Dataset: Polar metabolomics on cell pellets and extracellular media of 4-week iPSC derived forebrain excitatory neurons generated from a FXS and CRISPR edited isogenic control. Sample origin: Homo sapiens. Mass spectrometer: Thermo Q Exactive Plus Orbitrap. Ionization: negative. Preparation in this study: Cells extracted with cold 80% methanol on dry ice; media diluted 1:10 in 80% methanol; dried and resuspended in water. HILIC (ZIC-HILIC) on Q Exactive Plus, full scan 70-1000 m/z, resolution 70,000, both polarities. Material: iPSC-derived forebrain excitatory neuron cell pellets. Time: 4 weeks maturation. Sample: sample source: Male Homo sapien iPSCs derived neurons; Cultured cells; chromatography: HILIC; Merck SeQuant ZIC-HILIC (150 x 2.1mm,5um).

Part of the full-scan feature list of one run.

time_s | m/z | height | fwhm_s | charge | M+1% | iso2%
971 | 149.082 | 6.7e4 | 6 | - | - | -
971 | 178.073 | 6.6e4 | 6 | - | - | -
971 | 229.073 | 6.6e4 | 12 | - | - | -
971 | 156.041 | 6.5e4 | 15 | - | - | -
971 | 197.083 | 6.5e4 | 15 | - | - | -
971 | 251.105 | 6.5e4 | 7 | - | - | -
971 | 231.100 | 6.3e4 | 6 | - | - | -
971 | 239.069 | 6.3e4 | 4 | - | - | -
971 | 218.104 | 6.2e4 | 15 | - | - | -
971 | 140.034 | 6.2e4 | 89 | - | - | -
971 | 127.014 | 6.1e4 | 19 | - | - | -
971 | 224.094 | 6.0e4 | 14 | - | - | -
971 | 259.095 | 6.0e4 | 16 | - | - | -
971 | 139.014 | 6.0e4 | 10 | - | - | -
971 | 268.096 | 5.9e4 | 7 | - | - | -
971 | 234.100 | 5.9e4 | 12 | - | - | -
971 | 227.104 | 5.9e4 | 4 | - | - | -
971 | 216.052 | 5.9e4 | 6 | - | - | -
971 | 256.084 | 5.8e4 | 13 | - | - | -
971 | 258.100 | 5.7e4 | 15 | - | - | -
971 | 269.116 | 5.6e4 | 16 | - | - | -
971 | 285.111 | 5.6e4 | 7 | - | - | -
971 | 125.071 | 5.5e4 | 42 | - | - | -
971 | 271.095 | 5.5e4 | 16 | - | - | -
973 | 114.933 | 2.4e5 | 38 | - | - | -
973 | 230.105 | 9.9e4 | 13 | - | - | -
973 | 167.057 | 8.6e4 | 17 | - | - | -
973 | 72.008 | 7.9e4 | 150 | - | - | -
973 | 350.871 | 7.6e4 | 13 | - | - | -
973 | 352.895 | 6.0e4 | 26 | - | - | -
973 | 128.071 | 5.5e4 | 12 | - | - | -
973 | 370.873 | 6.4e4 | 21 | - | - | -
974 | 304.901 | 8.1e4 | 21 | - | - | -
974 | 436.845 | 6.9e4 | 9 | - | - | -
974 | 151.075 | 6.5e4 | 154 | - | - | -
974 | 416.842 | 5.5e4 | 10 | - | - | -
976 | 267.100 | 7.8e4 | 13 | - | - | -
977 | 120.971 | 8.0e4 | 94 | - | - | -
977 | 118.008 | 7.4e4 | 102 | - | - | -
983 | 162.055 | 5.9e4 | 9 | - | - | -
983 | 208.097 | 5.8e4 | 7 | - | - | -
984 | 100.003 | 7.9e4 | 7 | - | - | -
984 | 88.003 | 6.5e4 | 14 | - | - | -
984 | 897.704 | 5.7e4 | 6 | - | - | -
984 | 149.060 | 5.7e4 | 16 | - | - | -
984 | 178.933 | 5.5e4 | 7 | - | - | -
986 | 101.034 | 6.3e4 | 96 | - | - | -
987 | 297.153 | 6.9e4 | 3 | - | - | -
